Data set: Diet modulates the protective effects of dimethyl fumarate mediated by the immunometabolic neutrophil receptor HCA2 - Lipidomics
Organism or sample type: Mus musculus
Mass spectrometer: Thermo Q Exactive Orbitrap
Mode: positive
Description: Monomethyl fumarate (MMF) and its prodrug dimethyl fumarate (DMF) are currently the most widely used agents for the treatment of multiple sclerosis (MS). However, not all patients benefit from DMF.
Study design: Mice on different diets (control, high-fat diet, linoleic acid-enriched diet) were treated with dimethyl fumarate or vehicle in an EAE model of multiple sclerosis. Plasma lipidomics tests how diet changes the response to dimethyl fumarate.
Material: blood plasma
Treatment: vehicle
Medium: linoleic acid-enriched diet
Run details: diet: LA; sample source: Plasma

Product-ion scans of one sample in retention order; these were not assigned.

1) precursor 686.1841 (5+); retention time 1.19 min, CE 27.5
419.2286 45
415.2551 38
375.2023 54
371.2285 55
331.1759 60
327.2020 77
287.1495 66
283.1759 100
243.1233 62
239.1494 87

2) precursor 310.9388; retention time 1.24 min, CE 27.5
135.0033 100
127.6563 17
111.6726 17
100.8328 16
91.9500 52
90.5023 17
87.3769 16
80.6520 17
63.9181 16
61.7018 16

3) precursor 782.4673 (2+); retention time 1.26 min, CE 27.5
1526.8333 22
1525.8273 100
1524.8264 81
1523.8234 16
177.1127 8
169.5363 5
169.4250 4
133.0842 29

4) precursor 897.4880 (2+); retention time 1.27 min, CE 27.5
1772.0076 2
897.4985 100

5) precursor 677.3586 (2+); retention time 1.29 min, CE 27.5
1332.7416 1
1331.7443 4
677.3666 100

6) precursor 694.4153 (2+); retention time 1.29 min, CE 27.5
1350.7242 19
1349.7233 100
1348.7216 85
1347.7192 21
177.1127 18
155.0705 6
133.0863 71
131.0708 6
113.0600 6
111.0445 6

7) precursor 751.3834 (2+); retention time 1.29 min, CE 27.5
1464.8221 25
1463.8224 100
751.3928 51
162.6469 7

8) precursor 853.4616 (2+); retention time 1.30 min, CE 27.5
1684.9534 4
1683.9548 4
853.4723 100

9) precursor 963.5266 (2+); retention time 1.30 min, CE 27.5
1904.0865 1
963.5377 100

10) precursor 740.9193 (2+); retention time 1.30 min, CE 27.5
1331.7522 26
1287.7190 47
1243.6932 43
1199.6658 33
1155.6388 24
525.2892 37
481.2624 35
437.2372 30
393.2100 26
133.0863 100

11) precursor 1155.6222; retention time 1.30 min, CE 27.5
1155.6371 100
112.8963 1
91.9518 1

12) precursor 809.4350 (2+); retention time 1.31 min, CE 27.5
1595.8958 3
809.4458 100

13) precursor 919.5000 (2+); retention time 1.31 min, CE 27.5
1816.0358 2
919.5115 100

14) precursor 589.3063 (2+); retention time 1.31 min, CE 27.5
1156.6353 1
1155.6376 6
589.3139 100
133.0864 2
89.0599 4
87.0445 1

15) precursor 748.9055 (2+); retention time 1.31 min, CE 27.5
1347.7195 39
1303.6913 55
1259.6647 54
1215.6384 45
1171.6132 34
1103.6064 33
585.2905 32
541.2639 40
497.2369 37
133.0863 100

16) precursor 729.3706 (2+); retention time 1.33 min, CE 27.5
1420.7896 13
1419.7958 100
729.3798 43
157.7549 7

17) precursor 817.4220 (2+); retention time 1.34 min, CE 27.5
1596.8971 28
1595.9019 100
817.4330 69
177.3229 5

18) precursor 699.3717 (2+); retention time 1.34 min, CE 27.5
1376.7671 1
1375.7726 4
699.3797 100

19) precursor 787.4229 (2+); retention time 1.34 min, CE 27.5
1552.8768 1
1551.8733 3
787.4325 100

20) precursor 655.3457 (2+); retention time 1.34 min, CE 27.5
1288.7197 1
1287.7173 4
964.0381 1
963.5414 1
655.3536 100
133.0862 1

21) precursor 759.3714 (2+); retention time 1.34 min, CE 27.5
1480.7972 19
1479.7966 100
759.3787 37
164.4212 7

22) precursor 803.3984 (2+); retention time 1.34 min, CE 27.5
1568.8464 17
1567.8494 100
803.4050 49
174.2043 5

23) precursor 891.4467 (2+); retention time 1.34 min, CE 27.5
1744.9547 18
1743.9545 100
193.7717 6

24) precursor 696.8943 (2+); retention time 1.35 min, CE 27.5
1243.6890 25
1199.6653 33
1155.6367 32
1111.6112 26
525.2893 24
481.2628 28
437.2372 28
349.1841 22
177.1126 22
133.0863 100

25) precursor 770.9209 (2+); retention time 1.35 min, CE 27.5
1391.7394 36
1347.7180 52
1303.6932 58
1259.6638 50
1215.6393 32
585.2905 36
541.2636 41
497.2376 40
453.2112 34
133.0864 100

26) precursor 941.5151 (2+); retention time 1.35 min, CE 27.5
1860.0667 2
941.5251 100

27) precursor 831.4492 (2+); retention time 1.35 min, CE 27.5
1639.9255 2
831.4587 100

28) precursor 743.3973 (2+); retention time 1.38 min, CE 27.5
1464.8103 1
1463.8214 3
743.4061 100
133.0860 1

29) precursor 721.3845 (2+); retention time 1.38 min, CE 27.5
1420.7948 1
1419.7994 3
721.3931 100
180.3453 1
133.0864 1

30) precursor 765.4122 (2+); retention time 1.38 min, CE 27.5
1508.8582 1
1507.8508 3
765.4191 100
133.0863 1

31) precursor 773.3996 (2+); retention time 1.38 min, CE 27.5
1508.8522 25
1507.8488 100
773.4067 57
167.5391 5

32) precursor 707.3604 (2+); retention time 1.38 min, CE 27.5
1376.7711 22
1375.7708 100
707.3674 36
152.8633 7
133.0863 6

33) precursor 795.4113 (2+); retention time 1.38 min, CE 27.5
1552.8763 21
1551.8759 100
795.4193 63
172.4308 5

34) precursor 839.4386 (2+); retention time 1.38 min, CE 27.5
1641.9000 11
1640.9299 100
1639.9336 61
839.4460 38
182.3255 5
182.2140 3
133.0837 3

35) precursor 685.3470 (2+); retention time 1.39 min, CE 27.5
1332.7477 22
1331.7437 100
685.3543 34
147.9714 7
133.0864 11

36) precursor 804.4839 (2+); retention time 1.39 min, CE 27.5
1570.8373 9
1569.8564 55
1568.8522 44
1567.8636 10
283.1764 8
177.1126 32
175.0972 7
155.0705 8
133.0864 100
131.0707 10

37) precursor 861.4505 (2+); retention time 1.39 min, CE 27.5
1684.9445 22
1683.9557 100
861.4596 88
187.1063 5

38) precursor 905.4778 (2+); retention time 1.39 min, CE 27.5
1773.0116 19
1772.0087 91
905.4859 100
196.8902 5

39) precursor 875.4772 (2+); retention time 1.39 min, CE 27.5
1728.9810 1
1727.9872 2
875.4857 100

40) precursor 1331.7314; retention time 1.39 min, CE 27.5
1331.7439 100
1066.0450 1
374.7239 1
147.9731 5
147.9604 1
117.8470 1
91.9497 2

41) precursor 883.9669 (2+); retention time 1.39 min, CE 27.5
1729.9771 17
1728.9828 100
1727.9833 60
883.9736 98
192.1096 5
191.9983 3

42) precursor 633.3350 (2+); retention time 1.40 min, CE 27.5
1244.6786 1
1243.6882 4
633.3404 100
177.1129 2
155.0704 1
133.0863 10
113.0602 1
111.0445 1
95.0493 1
89.0600 18

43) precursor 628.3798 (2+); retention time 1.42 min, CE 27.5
1217.6326 11
1216.6058 8
195.1231 7
177.1128 18
155.0708 8
133.0864 77
111.0444 7
95.0496 6
89.0600 100
87.0443 23

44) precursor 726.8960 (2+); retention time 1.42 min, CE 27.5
1303.6941 32
1259.6669 40
1215.6423 42
1171.6128 29
1127.5859 23
541.2625 29
497.2372 30
453.2112 25
409.1854 20
133.0864 100

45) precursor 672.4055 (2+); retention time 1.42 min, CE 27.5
1305.6851 8
283.1752 7
239.1489 7
195.1233 6
177.1126 27
155.0708 9
133.0864 100
131.0705 8
111.0444 9
95.0495 8

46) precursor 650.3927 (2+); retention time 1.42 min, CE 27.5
243.1235 7
239.1489 9
177.1126 21
155.0704 9
133.0863 100
131.0707 8
111.0441 9
99.0444 7
95.0494 7
91.9503 7

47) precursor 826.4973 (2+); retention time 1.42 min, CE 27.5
1614.8760 20
1613.8831 33
1612.9087 6
283.1758 8
177.1126 30
175.0974 7
155.0707 7
134.0896 6
133.0864 100
131.0707 9

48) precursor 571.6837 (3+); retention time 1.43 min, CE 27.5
1507.2664 89
1046.1324 81
723.5364 89
396.9987 71
390.2138 61
359.5688 86
309.1204 59
215.6432 49
202.0421 46
133.0861 100

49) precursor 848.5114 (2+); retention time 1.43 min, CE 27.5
1658.9017 8
1657.9032 77
1656.9084 71
1655.9143 11
371.2284 7
283.1767 7
177.1127 30
137.0600 6
133.0864 100
131.0701 10

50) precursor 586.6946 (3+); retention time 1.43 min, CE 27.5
1039.5348 21
996.5273 23
843.5320 23
596.2137 17
528.8739 22
320.5315 16
265.2318 16
249.0587 17
177.1127 22
133.0865 100

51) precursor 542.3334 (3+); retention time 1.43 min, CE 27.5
968.5262 73
810.0553 80
714.3755 66
337.0619 100
183.9082 51
155.0697 42
146.2410 42
133.0862 73
120.0059 38

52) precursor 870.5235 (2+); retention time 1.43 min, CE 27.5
1702.9398 28
1701.9397 29
1700.9381 7
327.2030 7
283.1756 7
177.1128 29
175.0967 6
134.0892 7
133.0864 100
131.0701 8

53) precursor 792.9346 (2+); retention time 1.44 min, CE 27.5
1435.7665 50
1391.7415 55
1347.7201 73
1303.6901 61
1259.6565 36
585.2877 41
541.2612 54
497.2337 40
453.2100 38
133.0863 100

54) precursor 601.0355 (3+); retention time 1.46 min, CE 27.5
1639.9801 37
1398.9817 42
735.5027 32
468.1636 28
449.0963 28
433.4224 28
312.3784 26
307.2377 26
177.1131 30
133.0857 100

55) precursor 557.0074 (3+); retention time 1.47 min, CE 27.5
545.9903 100
479.8806 99
438.6411 98
406.5959 85
331.0262 85
150.2012 57
149.4255 56
121.7189 67

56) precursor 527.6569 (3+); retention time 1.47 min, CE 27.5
1418.8162 100
960.5150 79
400.8243 54
291.0641 75
238.2693 53
165.1470 42
111.0564 31
110.7507 33

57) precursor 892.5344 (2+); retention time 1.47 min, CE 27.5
1746.9712 30
1745.9679 50
1037.6578 10
777.0098 16
371.2299 9
327.2039 10
283.1749 11
177.1131 36
133.0864 100
131.0702 11

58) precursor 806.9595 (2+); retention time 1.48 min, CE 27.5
1419.8060 27
1375.7672 30
1331.7457 36
1287.7153 19
806.9493 23
613.3419 18
525.2936 28
481.2677 22
177.1123 17
133.0865 100

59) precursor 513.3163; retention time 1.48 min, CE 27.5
477.1888 65
278.9047 24
184.0746 100
104.1077 37
92.0754 21
91.9543 48
91.9484 50
66.9686 22
57.0179 64
57.0154 19

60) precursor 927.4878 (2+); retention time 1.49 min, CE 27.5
1817.0599 23
1816.0316 100
1656.3384 13
1258.5106 14
1233.1610 10
657.1348 12
465.3152 9
410.1064 10
323.9972 11
133.0862 18

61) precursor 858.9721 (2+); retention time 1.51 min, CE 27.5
1479.8271 60
977.4890 52
585.2943 56
443.5238 42
396.9325 38
384.6363 35
302.9160 31
177.1118 46
141.1526 27
133.0858 100

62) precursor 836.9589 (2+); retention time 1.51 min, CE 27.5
1435.7642 46
1391.7416 33
1347.7152 40
1208.9902 36
869.8148 27
585.3032 27
510.2371 27
497.2397 35
177.1126 42
133.0858 100

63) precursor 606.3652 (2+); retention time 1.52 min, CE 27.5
1072.2682 23
1002.6534 22
805.3035 22
455.0326 22
206.5911 21
177.1127 31
133.0867 78
91.9507 55
89.0602 100
87.0446 38

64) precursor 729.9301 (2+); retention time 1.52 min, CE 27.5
1420.8004 21
1419.7629 13
327.2028 6
177.1126 26
155.0709 11
137.0605 8
133.0863 100
131.0707 8
113.0606 7
111.0444 10

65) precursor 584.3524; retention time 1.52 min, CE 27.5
329.1766 28
251.1036 32
177.1123 26
167.8119 26
133.0867 46
91.9512 91
89.0600 100
80.0833 23

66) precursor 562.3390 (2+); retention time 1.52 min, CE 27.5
778.7930 36
746.6382 29
612.1428 31
311.1403 30
139.4025 28
120.8926 28
119.1852 25
91.9550 61
91.9487 100
78.5516 24

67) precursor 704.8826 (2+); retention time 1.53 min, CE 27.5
1259.6299 27
1215.6206 28
1127.5663 22
952.3596 21
497.2392 34
412.9701 56
331.0547 21
315.0811 70
177.1135 19
133.0864 100

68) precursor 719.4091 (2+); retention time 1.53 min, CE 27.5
393.2080 20
349.1837 20
286.5367 17
177.1126 21
155.0701 22
154.8492 16
133.0862 100
131.0709 15
109.2731 14
101.6358 14

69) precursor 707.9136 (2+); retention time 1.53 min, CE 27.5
1376.7557 13
1375.7477 9
283.1760 7
239.1495 7
177.1127 28
155.0712 14
137.0605 6
133.0864 100
113.0606 8
111.0449 14

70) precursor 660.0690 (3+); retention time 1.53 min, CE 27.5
1922.7993 99
1657.8354 99
1626.9734 100
823.1099 80
673.6406 73
351.8588 71
212.1288 66
177.5246 55

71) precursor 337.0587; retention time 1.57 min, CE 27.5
337.0627 100
279.0566 13
247.0666 7
233.0509 5
221.0889 5
217.0567 4
204.0251 20
203.0772 10
132.0037 6
91.9516 4

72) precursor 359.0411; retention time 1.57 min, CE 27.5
359.0452 100
301.0395 13
287.0591 18
269.0490 41
269.0213 5
255.0352 6
240.2342 9
204.0252 9
199.9916 15
91.9504 6

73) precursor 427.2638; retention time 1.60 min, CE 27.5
427.3886 1
427.2681 100
427.1465 1

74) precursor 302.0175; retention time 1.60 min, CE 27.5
270.1244 87
261.1466 5
227.1186 100
158.0604 8
112.0999 16

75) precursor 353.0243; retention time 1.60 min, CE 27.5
344.6647 38
309.0381 83
265.0476 68
133.9885 35
91.9501 100

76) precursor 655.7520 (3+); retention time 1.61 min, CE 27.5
1177.8912 100
709.7274 69
554.7312 84
503.6011 65
381.4015 88
301.8049 73
253.9413 52
247.9893 50
240.4649 53
177.1107 58

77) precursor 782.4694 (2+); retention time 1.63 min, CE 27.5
1545.7384 13
1091.1090 12
478.8973 11
331.1771 11
239.1489 12
199.0964 9
177.1123 38
155.0698 11
133.0863 100
131.0701 13

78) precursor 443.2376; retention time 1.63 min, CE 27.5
443.2412 100
425.2621 5
91.9519 10
91.0923 5
66.0864 4

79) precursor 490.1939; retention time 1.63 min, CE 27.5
440.3273 55
133.9806 77
91.9501 100
85.9062 50
79.8895 64

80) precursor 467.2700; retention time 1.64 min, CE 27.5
467.2741 100
397.8197 1
303.9782 1
154.0475 1
149.1714 1
102.8790 1
91.9525 5
51.9190 6

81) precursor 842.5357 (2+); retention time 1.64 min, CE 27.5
1621.1088 23
1479.4496 23
553.5864 20
538.6461 21
324.2634 21
323.2592 48
234.5866 14
228.1592 17
177.1123 36
133.0865 100

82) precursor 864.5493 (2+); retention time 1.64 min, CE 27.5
789.5670 29
323.2583 72
230.6537 22
193.0848 27
184.4992 18
171.3183 17
158.9456 17
146.9575 15
137.0596 16
133.0859 100

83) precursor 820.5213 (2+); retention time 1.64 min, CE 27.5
1255.5044 36
1038.3911 35
708.4917 32
385.4410 28
323.2587 64
279.2326 36
177.1133 40
133.0858 100
129.8196 18
128.1271 16

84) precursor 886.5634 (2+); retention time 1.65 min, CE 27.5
1299.0835 52
903.9999 45
811.1666 49
600.9493 40
444.5751 39
329.1428 38
323.2599 65
305.8624 36
177.1124 37
133.0862 100

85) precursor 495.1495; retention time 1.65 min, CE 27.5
495.1533 100
179.7827 5
138.0522 4
122.1150 4
91.9524 11
55.0645 3
55.0166 5

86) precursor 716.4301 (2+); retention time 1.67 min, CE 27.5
952.4572 8
850.4369 9
826.7792 9
740.4536 9
495.5828 9
283.1759 10
177.1131 29
155.0707 11
133.0863 100

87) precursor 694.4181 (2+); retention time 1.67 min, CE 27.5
431.6151 17
359.0441 52
345.8867 17
337.0641 34
240.2214 17
177.1126 20
155.0707 18
133.0865 100
114.7503 19
97.6010 18

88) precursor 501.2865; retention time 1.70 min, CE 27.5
501.2922 100
283.1230 60
265.1120 10
219.1752 73
181.2304 5
167.0937 7
139.0984 9
123.0797 5
122.0720 7
91.9518 6

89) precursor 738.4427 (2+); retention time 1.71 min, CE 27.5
789.7805 11
693.4976 10
479.3128 10
435.8496 10
177.1124 20
162.4228 9
144.8197 9
139.0566 9
133.0863 100
131.0705 10

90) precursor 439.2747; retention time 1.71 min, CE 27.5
439.2701 9
420.9673 6
302.2786 5
251.0236 6
221.1114 78
219.1752 100
184.0739 13
104.1074 6
91.9513 8
69.9942 4

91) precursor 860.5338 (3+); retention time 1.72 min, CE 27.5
1027.4888 78
625.7751 60
618.2365 57
323.2582 100
307.2613 78
251.8502 46

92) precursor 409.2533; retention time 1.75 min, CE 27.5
409.3692 1
409.2573 100

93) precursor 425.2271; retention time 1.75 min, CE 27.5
425.2301 100
357.3438 7
295.8777 7
202.9084 6
104.1371 6
91.9534 15
91.9485 8
66.9763 5
61.0623 5

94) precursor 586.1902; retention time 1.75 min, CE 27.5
547.4117 24
362.6902 23
221.1121 27
201.0703 21
184.0743 39
93.0107 23
91.9514 100
57.0341 36

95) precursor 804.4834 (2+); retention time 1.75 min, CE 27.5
1604.8033 26
516.8171 19
342.6420 16
177.1129 22
174.1996 10
142.5591 11
133.0863 100
131.0699 11

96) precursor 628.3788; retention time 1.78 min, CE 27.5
459.1835 43
451.7155 45
376.4562 47
303.2246 44
237.0134 47
225.2148 41
192.1199 44
91.9510 100
89.0602 72

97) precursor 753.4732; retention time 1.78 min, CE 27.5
753.4791 100
633.7408 6
538.1620 6
505.0097 6
344.0541 7
341.6676 6
133.0866 9
91.9495 14
89.0600 27

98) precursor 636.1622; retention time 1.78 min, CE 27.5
636.1667 100
577.1556 23
574.1684 23
563.1387 26
559.1404 28
501.1425 27
456.7042 18
419.2119 21
283.0428 19
91.9496 26

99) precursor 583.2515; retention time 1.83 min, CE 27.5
583.2582 100
524.2522 23
297.1243 33
91.9492 72
68.0705 18
60.9741 19

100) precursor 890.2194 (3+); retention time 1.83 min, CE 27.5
1470.5394 100
235.6627 63
213.7009 63
204.4556 54
186.6694 55

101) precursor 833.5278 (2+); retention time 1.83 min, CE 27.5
1120.6946 39
812.6804 36
569.4190 37
387.7574 31
217.9594 25
203.8326 25
201.8401 28
176.4725 22
133.0858 100

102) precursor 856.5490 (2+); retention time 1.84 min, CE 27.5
1401.4430 40
1358.1603 42
642.3796 39
411.9279 30
307.2652 81
302.0811 28
289.4487 24
283.1739 28
177.1134 56
133.0862 100

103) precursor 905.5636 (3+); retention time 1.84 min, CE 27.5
1041.8674 79
982.8456 100
894.7693 73
487.5201 65
466.2948 99
398.0432 72
275.6278 58

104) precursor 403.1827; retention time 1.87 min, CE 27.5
403.1871 100
359.1604 5
257.2118 39
183.1759 4
146.9823 46
135.0858 2
109.1020 3
91.9495 7

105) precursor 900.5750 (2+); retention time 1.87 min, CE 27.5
1347.0183 39
461.6313 29
375.2094 29
356.6321 29
307.2643 77
278.3419 29
222.1616 21
177.1120 27
158.9799 20
133.0857 100

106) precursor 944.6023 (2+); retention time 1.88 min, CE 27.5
1178.2858 80
1003.7923 100
924.8557 64
815.7748 77
307.2648 92
284.6218 64
210.0365 52
181.4236 45
133.0862 100
132.0202 37

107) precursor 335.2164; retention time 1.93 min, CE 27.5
335.2202 100
300.1719 1
257.7631 1
197.2064 1
152.1585 1
137.1336 1
91.9501 3
67.0784 1

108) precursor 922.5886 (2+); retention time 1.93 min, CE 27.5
747.2035 47
594.8503 39
588.5522 42
438.8152 39
422.5005 51
307.2646 98
204.3856 35
199.7959 31
177.1120 38
133.0861 100

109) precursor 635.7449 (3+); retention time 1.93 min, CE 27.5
1568.6936 73
751.0757 60
574.1652 100
350.6287 50
322.1920 44
286.0821 43
208.4027 43
203.1065 41
187.1613 36
133.0865 38

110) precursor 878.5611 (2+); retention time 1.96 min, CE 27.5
1234.5884 31
1038.6678 37
948.2027 27
935.9179 27
602.1528 25
454.9120 27
307.2641 100
255.8655 25
177.1126 32
133.0857 94

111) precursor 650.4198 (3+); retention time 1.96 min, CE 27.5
1201.1810 100
488.7993 82
471.2771 90
419.1918 79
390.9541 74
372.2346 90
152.5762 54
152.3692 52

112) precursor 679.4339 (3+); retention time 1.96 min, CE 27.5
1716.1896 4
1437.1715 5
679.4408 100
224.3605 2
195.7192 3
186.6599 2
153.0544 2
150.5227 2

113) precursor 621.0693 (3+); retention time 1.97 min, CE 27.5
1401.5846 100
725.2046 79
472.8974 95
467.1490 84
288.3358 62
145.5835 50
138.1527 45

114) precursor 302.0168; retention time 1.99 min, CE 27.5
302.0211 27
217.0291 20
112.0999 100
91.9523 74
70.0656 23

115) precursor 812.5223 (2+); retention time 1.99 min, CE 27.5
1487.6630 39
1249.6261 30
1017.6897 28
896.0121 31
480.2187 23
307.2644 68
230.1385 22
202.7148 21
177.1116 24
133.0858 100

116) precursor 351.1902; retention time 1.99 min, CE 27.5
253.9819 34
235.0399 42
91.9491 100
74.9165 29
70.9704 27

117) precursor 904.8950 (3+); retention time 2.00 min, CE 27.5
2271.4409 100
1711.0664 98
1710.5774 97
1527.3899 82
1510.3165 83
767.7016 68
517.9213 62
325.2749 63
305.3207 61
303.0568 61

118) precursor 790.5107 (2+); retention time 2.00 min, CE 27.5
1426.7954 54
1251.6088 44
1232.9948 44
483.6102 38
376.9352 34
307.2646 76
245.4935 28
191.2798 28
177.1130 29
133.0853 100
